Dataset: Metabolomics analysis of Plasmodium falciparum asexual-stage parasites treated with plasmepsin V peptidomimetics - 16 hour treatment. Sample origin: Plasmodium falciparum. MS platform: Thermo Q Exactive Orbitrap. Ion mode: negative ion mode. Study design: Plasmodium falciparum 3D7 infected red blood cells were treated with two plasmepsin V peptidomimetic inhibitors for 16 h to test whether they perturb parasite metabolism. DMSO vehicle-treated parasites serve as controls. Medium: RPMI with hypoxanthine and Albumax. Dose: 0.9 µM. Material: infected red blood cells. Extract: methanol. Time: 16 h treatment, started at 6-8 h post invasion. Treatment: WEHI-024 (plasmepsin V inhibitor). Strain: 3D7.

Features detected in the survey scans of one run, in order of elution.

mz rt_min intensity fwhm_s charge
125.900 28.16 1.5e5 10 -
867.445 28.16 1.5e5 14 -
904.670 28.16 1.3e5 7 -
219.175 28.16 1.1e5 15 -
778.526 28.17 2.1e5 29 -
929.446 28.17 1.5e5 6 -
297.244 28.17 1.3e5 7 -
473.276 28.17 7.8e4 11 -
168.005 28.17 6.9e4 6 -
277.181 28.17 6.3e4 27 -
355.285 28.17 5.1e4 6 -
232.044 28.19 2.2e5 17 -
309.174 28.19 1.6e5 14 -
558.297 28.19 1.5e5 10 -
253.217 28.19 1.3e5 15 -
743.509 28.19 6.0e4 16 -
965.668 28.21 2.7e5 27 -
496.302 28.21 2.4e5 18 -
451.433 28.21 2.2e5 12 -
713.476 28.21 2.1e5 40 -
513.830 28.21 1.9e5 5 -
721.463 28.21 1.8e5 13 1
281.249 28.21 1.1e5 10 -
250.037 28.21 5.6e4 4 -
749.493 28.22 1.8e5 10 -
805.445 28.22 1.8e5 25 -
482.330 28.22 1.5e5 14 -
473.346 28.22 5.9e4 10 -
845.465 28.24 2.7e5 28 -
903.667 28.24 1.7e5 22 -
101.061 28.24 1.1e5 6 -
397.227 28.24 5.3e4 9 -
632.174 28.25 1.3e5 14 -
715.474 28.25 1.1e5 8 -
311.259 28.25 5.2e4 9 -
451.209 28.27 2.7e5 7 -
327.254 28.27 1.1e5 20 -
846.468 28.28 1.4e5 11 -
714.477 28.28 1.1e5 10 -
738.515 28.28 5.1e4 12 -
951.429 28.30 1.1e5 9 -
129.092 28.30 4.7e4 17 -
266.090 28.30 4.6e4 10 -
641.276 28.31 1.2e5 23 -
135.945 28.33 2.8e5 13 -
569.265 28.33 2.5e5 24 -
211.171 28.33 4.9e4 17 -
214.190 28.34 7.2e4 29 -
248.973 28.36 1.1e5 18 -
250.037 28.36 9.1e4 5 -
239.202 28.36 5.8e4 5 -
137.941 28.37 9.3e4 12 -
623.241 28.37 8.2e4 6 -
236.106 28.37 5.7e4 6 -
199.008 28.37 4.8e4 10 -
570.268 28.39 9.3e4 11 -
663.259 28.39 9.2e4 25 -
481.332 28.39 6.0e4 3 -
580.279 28.39 5.4e4 19 -
517.335 28.39 5.4e4 6 -
747.241 28.39 5.1e4 6 -
154.087 28.40 8.1e4 10 -
973.412 28.40 6.2e4 5 -
725.259 28.40 5.6e4 15 -
193.051 28.42 5.9e4 39 -
853.207 28.44 4.7e4 11 -
94.993 28.45 5.5e4 14 -
96.988 28.45 4.8e4 12 -
170.028 28.47 1.2e5 14 -
656.139 28.47 7.0e4 13 2
103.015 28.47 5.2e4 67 -
167.058 28.48 6.1e4 60 -
168.050 28.48 5.4e4 67 -
377.983 28.50 5.6e4 54 -
207.125 28.50 5.3e4 9 -
229.110 28.51 2.3e5 24 -
118.041 28.51 8.3e4 18 -
652.788 28.53 1.1e5 115 -
312.011 28.53 7.8e4 44 -
227.130 28.53 5.0e4 21 -
163.051 28.55 9.3e4 21 -
144.111 28.55 5.3e4 13 -
120.046 28.56 6.0e4 18 -
276.110 28.60 8.8e4 17 -
290.029 28.60 4.8e4 28 -
303.909 28.60 4.7e4 4 -
96.988 28.63 6.7e4 10 -
165.031 28.66 1.0e5 15 -
129.056 28.69 5.3e4 45 -
875.687 28.69 4.7e4 42 1
348.022 28.71 7.5e4 24 -
216.994 28.74 8.1e4 15 -
760.755 28.76 4.9e4 10 -
304.041 28.78 5.1e4 22 -
758.758 28.84 5.7e4 16 -
96.988 28.91 7.7e4 21 -
146.025 28.91 6.1e4 32 -
213.067 28.94 4.7e4 13 -
420.878 29.04 5.6e4 16 -
732.094 29.07 5.4e4 5 -
694.808 29.09 5.5e4 13 -
557.843 29.09 4.8e4 20 -
137.036 29.10 7.3e4 16 -
150.002 29.12 2.4e5 22 1
754.085 29.12 5.4e4 16 -
325.904 29.12 4.8e4 12 -
1089.636 29.12 4.6e4 4 -
950.690 29.15 7.5e4 27 -
96.988 29.19 7.5e4 14 -
408.855 29.27 4.8e4 17 -
732.096 29.35 4.7e4 7 -
96.988 29.43 8.4e4 16 -
221.155 29.48 5.0e4 12 -
560.317 29.50 5.7e4 6 -
825.227 29.51 5.2e4 7 -
96.988 29.55 8.2e4 17 -
196.019 29.56 7.5e4 36 -
149.018 29.63 6.5e4 19 -
355.873 29.63 4.8e4 5 -
297.153 29.64 6.1e4 47 -
800.774 29.64 5.3e4 13 -
754.085 29.66 7.2e4 12 -
758.766 29.66 6.3e4 66 -
325.904 29.76 4.7e4 6 -
420.877 29.78 6.9e4 11 -
101.981 29.87 4.7e4 17 -
526.834 29.89 1.5e5 75 -
96.988 29.89 9.0e4 13 -
656.137 29.89 4.9e4 5 -
792.247 29.92 5.7e4 6 -
860.049 29.92 5.0e4 26 -
749.763 29.96 6.9e4 12 -
504.861 30.05 4.8e4 8 -
719.265 30.07 5.9e4 13 -
822.755 30.09 5.4e4 9 -
233.155 30.10 5.3e4 19 -
992.690 30.13 4.6e4 15 -
845.230 30.15 5.2e4 23 -
838.059 30.18 5.7e4 9 -
599.833 30.22 6.2e4 18 -
758.771 30.26 7.3e4 7 -
154.088 30.40 4.7e4 17 -
979.343 30.40 4.6e4 5 -
716.792 30.41 5.9e4 10 -
220.147 30.43 5.4e4 5 -
1056.651 30.43 5.2e4 8 -
580.815 30.43 4.9e4 20 -
408.856 30.49 5.7e4 14 -
504.860 30.53 5.7e4 21 -
746.754 30.53 5.2e4 6 -
845.230 30.57 5.7e4 11 -
825.229 30.57 5.1e4 18 -
873.381 30.59 6.0e4 18 -
838.060 30.61 5.8e4 18 -
727.780 30.61 4.6e4 8 -
666.781 30.62 5.7e4 6 -
822.755 30.64 4.9e4 17 -
96.988 30.67 1.0e5 48 -
780.763 30.67 7.3e4 14 -
683.819 30.71 5.3e4 12 -
526.833 30.74 1.6e5 53 -
754.420 30.74 4.9e4 8 -
800.772 30.75 5.3e4 10 -
789.407 30.79 9.3e4 30 -
221.155 30.80 4.9e4 9 -
420.878 30.85 7.0e4 28 -
966.014 30.87 5.3e4 9 -
683.820 30.88 6.4e4 11 -
144.111 30.88 5.0e4 14 -
100.974 30.90 6.2e4 4 -
188.907 30.90 4.6e4 10 -
504.860 30.92 6.3e4 8 -
630.834 30.92 5.1e4 13 -
747.790 30.93 5.5e4 39 -
297.153 30.95 5.0e4 31 -
813.736 30.98 6.3e4 5 -
325.904 30.98 4.9e4 5 -
1142.621 31.00 6.4e4 12 -
746.753 31.00 4.8e4 11 -
557.842 31.01 7.2e4 40 -
873.381 31.01 5.5e4 13 -
100.974 31.01 4.7e4 10 -
966.015 31.06 5.1e4 4 -
114.936 31.10 2.0e5 13 -
150.998 31.10 4.7e4 5 -
188.906 31.14 4.9e4 5 -
100.997 31.16 5.1e4 8 -
144.111 31.16 5.0e4 10 -
738.114 31.18 6.1e4 16 -
875.742 31.18 4.6e4 9 -
769.772 31.19 6.6e4 10 -
792.245 31.21 5.9e4 27 -
754.420 31.21 4.7e4 12 -
730.787 31.23 5.2e4 22 -
842.764 31.23 5.1e4 26 -
666.781 31.24 6.0e4 15 -
325.904 31.29 4.9e4 19 -
845.731 31.31 5.0e4 9 -
700.485 31.31 4.8e4 17 -
724.775 31.31 4.7e4 14 -
